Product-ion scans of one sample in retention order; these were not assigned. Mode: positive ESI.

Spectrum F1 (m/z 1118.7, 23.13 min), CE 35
560.3 24
650.3 31
692.8 24
735.7 43
831.2 21
925.9 31
1010.1 28
1051.4 100
1062.8 25
1100.2 37

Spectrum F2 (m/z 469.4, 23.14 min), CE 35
307.3 49
365.1 23
383.3 23
388.0 30
408.2 23
423.0 29
425.4 59
437.1 37
451.2 100
452.2 22

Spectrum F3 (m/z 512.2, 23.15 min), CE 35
426.0 53
450.1 24
452.3 29
467.3 23
468.2 100
482.4 19
484.6 22
494.2 36
495.5 49
498.4 20

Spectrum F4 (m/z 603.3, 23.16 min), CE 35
341.2 18
480.3 17
481.1 27
571.1 100

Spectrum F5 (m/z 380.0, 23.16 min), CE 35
311.9 100

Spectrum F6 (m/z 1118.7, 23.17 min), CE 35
404.1 39
662.8 36
829.7 34
885.7 72
928.5 62
986.4 57
1018.9 37
1037.0 79
1052.0 95
1072.8 100

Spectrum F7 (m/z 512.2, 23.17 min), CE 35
383.4 25
426.3 42
426.9 27
437.6 29
452.2 30
466.9 35
468.2 100
470.4 31
480.2 77
494.2 63

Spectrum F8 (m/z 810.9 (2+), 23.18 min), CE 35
666.4 10
680.0 56
736.5 100
737.5 8
788.0 18
793.3 11
1065.4 8
1164.4 17
1165.4 9
1221.6 11

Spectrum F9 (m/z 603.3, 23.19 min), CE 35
341.2 18
480.4 18
481.1 25
571.1 100

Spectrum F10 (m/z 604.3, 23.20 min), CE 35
341.2 23
342.3 8
480.3 17
481.1 39
482.1 20
571.2 100
572.1 79

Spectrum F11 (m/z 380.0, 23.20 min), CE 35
310.0 3
311.1 19
312.0 100

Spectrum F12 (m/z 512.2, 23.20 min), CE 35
270.1 10
316.1 12
350.1 13
364.3 14
395.9 14
467.2 18
468.3 100
469.2 13
484.3 16
494.3 15

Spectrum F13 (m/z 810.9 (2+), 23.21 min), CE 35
679.7 44
680.4 52
722.6 23
736.3 100
736.9 77
787.9 22
788.6 17
793.2 18
1164.5 28
1165.5 16

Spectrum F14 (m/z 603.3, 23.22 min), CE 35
341.2 17
480.3 17
481.1 26
571.1 100

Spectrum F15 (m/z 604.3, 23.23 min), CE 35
341.2 18
342.2 7
480.4 19
481.2 32
482.1 12
571.2 100
572.2 46

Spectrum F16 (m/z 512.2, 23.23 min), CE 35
264.3 13
365.9 13
367.6 12
382.2 9
426.2 34
450.0 9
468.1 100
480.0 12
483.7 10
494.3 25

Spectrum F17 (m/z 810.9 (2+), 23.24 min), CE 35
665.9 17
679.7 43
680.4 42
722.5 26
736.3 100
737.0 93
788.1 29
793.6 15
1164.5 33
1165.5 19

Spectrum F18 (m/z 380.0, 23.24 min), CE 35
310.1 5
311.2 22
312.0 100

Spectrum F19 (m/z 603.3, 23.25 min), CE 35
341.1 17
480.3 18
481.1 27
571.1 100

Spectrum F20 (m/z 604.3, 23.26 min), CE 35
341.2 21
342.2 8
480.3 16
481.1 41
482.1 18
571.2 100
572.2 70

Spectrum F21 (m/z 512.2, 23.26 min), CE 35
275.6 10
396.0 18
425.2 20
426.0 15
434.0 12
467.3 23
468.1 100
485.5 20
494.2 23
495.2 12

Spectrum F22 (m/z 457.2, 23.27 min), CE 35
151.2 7
173.2 7
191.1 29
209.1 100
263.2 6
295.2 13
323.2 12
413.1 22
421.0 11
438.5 16

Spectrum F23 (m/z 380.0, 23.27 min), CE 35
311.9 100

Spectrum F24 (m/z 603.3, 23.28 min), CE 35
341.1 16
480.3 18
481.1 24
571.2 100

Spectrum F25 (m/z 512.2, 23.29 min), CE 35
350.0 13
407.9 7
424.2 11
426.1 73
437.1 11
457.2 8
467.3 14
468.1 100
472.8 6
494.1 24

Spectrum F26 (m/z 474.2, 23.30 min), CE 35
166.2 30
335.0 42
384.2 26
409.8 28
430.2 100
438.0 41
446.5 57
456.2 98
459.0 36
465.5 29

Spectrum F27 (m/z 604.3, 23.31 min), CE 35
341.1 16
342.2 13
480.4 11
481.3 32
482.2 21
571.2 45
572.2 100

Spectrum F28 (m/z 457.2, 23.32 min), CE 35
151.3 8
163.2 8
191.2 60
209.1 100
295.2 16
323.1 9
413.2 12
421.0 14
438.2 9
439.1 40

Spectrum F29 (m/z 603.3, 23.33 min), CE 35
341.1 20
480.4 21
481.1 28
571.2 100

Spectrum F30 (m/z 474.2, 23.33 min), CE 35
207.8 36
226.1 28
335.0 44
388.3 24
403.0 29
430.2 66
438.1 32
439.0 37
456.2 100
456.8 32

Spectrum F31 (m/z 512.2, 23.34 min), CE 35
264.1 9
425.2 9
426.2 57
462.3 9
466.8 15
468.1 100
477.7 8
489.3 9
494.0 11
495.3 11

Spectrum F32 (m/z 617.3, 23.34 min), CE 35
391.1 12
392.1 26
393.1 31
480.5 8
492.4 14
494.5 12
529.3 16
572.1 9
573.2 93
599.2 100

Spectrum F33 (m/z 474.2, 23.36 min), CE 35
334.9 54
377.0 30
388.1 48
403.1 53
420.4 30
430.0 70
438.2 50
455.2 31
456.2 100
457.0 39

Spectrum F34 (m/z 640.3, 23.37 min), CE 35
205.1 49
206.1 43
442.1 31
443.0 63
444.0 46
592.2 100
596.2 44
610.3 26
613.1 32
622.2 66

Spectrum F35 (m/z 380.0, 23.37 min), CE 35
311.9 100

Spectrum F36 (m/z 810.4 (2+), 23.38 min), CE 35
666.0 15
679.8 35
680.4 25
722.5 14
736.5 100
788.1 19
1065.5 9
1164.5 18
1165.5 10
1221.6 10

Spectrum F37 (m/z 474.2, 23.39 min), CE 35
312.3 20
335.0 65
386.0 24
403.0 66
421.0 38
430.2 30
438.7 100
455.4 32
456.4 43
465.4 24

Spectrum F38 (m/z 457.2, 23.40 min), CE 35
191.2 35
209.2 19
279.1 19
280.0 18
295.1 11
323.2 4
395.0 5
413.2 35
420.9 23
438.9 100

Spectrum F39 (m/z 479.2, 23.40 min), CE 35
289.1 8
393.2 8
435.2 100

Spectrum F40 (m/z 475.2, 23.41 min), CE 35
385.9 92
403.9 28
421.9 30
430.3 27
431.2 46
432.6 34
439.5 83
450.7 36
457.0 100
458.1 39

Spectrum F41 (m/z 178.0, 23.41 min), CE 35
89.3 4
96.2 7
98.2 37
114.2 100
118.2 15
119.2 4
144.1 21

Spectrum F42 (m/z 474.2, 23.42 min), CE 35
294.7 61
296.8 44
335.1 86
377.0 44
403.0 100
430.4 92
438.4 82
439.1 60
456.2 80
457.1 52

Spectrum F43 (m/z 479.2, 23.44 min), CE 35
289.1 14
393.2 8
435.1 100

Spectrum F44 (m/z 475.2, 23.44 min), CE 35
195.3 74
298.0 64
336.0 57
386.0 66
404.1 49
421.9 59
431.0 58
440.2 58
457.1 100
458.0 53

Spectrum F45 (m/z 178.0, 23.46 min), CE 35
89.2 5
96.2 7
98.2 37
114.2 100
118.2 14
119.2 3
144.1 21

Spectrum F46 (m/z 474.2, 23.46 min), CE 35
212.9 15
231.1 39
297.0 23
317.0 20
334.8 100
377.2 21
403.0 35
420.6 30
439.0 31
456.0 56

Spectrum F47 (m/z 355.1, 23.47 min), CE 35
114.3 9
178.1 100
201.0 4
308.1 4
309.0 5
311.1 7
313.2 4
327.2 9
336.2 17
337.2 20

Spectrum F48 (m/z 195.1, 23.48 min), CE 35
89.2 11
133.3 19
138.2 100
149.0 12
152.3 10
153.1 20
163.1 8
165.3 8
177.2 44
178.3 13

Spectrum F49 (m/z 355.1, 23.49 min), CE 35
114.3 9
178.1 100
266.9 4
309.3 3
336.1 3
337.2 11

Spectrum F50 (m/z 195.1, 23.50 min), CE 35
89.3 11
133.2 16
138.2 100
149.3 15
151.1 12
152.2 14
153.2 9
163.2 12
167.2 11
177.1 32

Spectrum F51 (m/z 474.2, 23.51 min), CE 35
212.5 7
213.2 32
231.1 37
297.0 6
299.2 8
316.3 7
316.9 26
334.9 100
438.5 13
456.2 11

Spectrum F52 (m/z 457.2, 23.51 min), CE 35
191.2 5
209.2 6
279.0 89
279.9 100
295.5 4
296.6 8
297.8 4
340.9 8
413.2 19
439.1 23

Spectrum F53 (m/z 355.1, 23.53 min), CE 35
114.1 11
130.2 5
148.3 9
178.2 100
221.3 5
278.0 5
311.3 6
336.1 20
337.1 28
339.3 7

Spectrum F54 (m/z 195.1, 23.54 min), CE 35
125.2 10
133.2 20
138.2 100
149.2 14
154.1 11
159.0 11
162.9 9
167.2 19
176.5 13
177.2 28

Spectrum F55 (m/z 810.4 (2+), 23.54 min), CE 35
666.0 18
680.0 67
722.6 21
736.4 100
737.1 57
788.0 28
793.1 10
1065.4 11
1164.5 25
1165.5 12

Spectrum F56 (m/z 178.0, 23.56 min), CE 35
89.3 5
96.2 7
98.2 37
114.2 100
118.2 13
119.2 3
144.1 21

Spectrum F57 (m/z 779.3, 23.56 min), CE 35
449.1 4
573.1 94
599.1 8
617.0 11
735.2 100
760.6 4
761.2 23

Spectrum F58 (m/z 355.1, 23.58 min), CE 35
148.2 17
178.1 95
217.2 20
309.4 36
312.5 17
322.4 17
327.2 20
336.2 65
337.1 100
340.1 17

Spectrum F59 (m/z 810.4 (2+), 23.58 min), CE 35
666.0 14
680.0 58
722.6 15
736.5 100
737.4 8
787.8 10
788.4 9
793.0 8
1164.5 17
1165.5 9

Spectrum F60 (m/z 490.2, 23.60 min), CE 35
225.0 22
231.1 50
317.1 26
335.1 88
446.2 22
454.4 22
455.2 18
472.3 100
473.2 61
481.5 20

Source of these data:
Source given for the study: Arabidopsis thaliana
Acquired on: LTQ-FT (Thermo Fisher Scientific)
Sample: genotype: wild-type; organism: Arabidopsis thaliana; isolate: KDRI2022_SE20_AT0001
Dataset: Arabidopsis thaliana leaf metabolite analysis for a software test
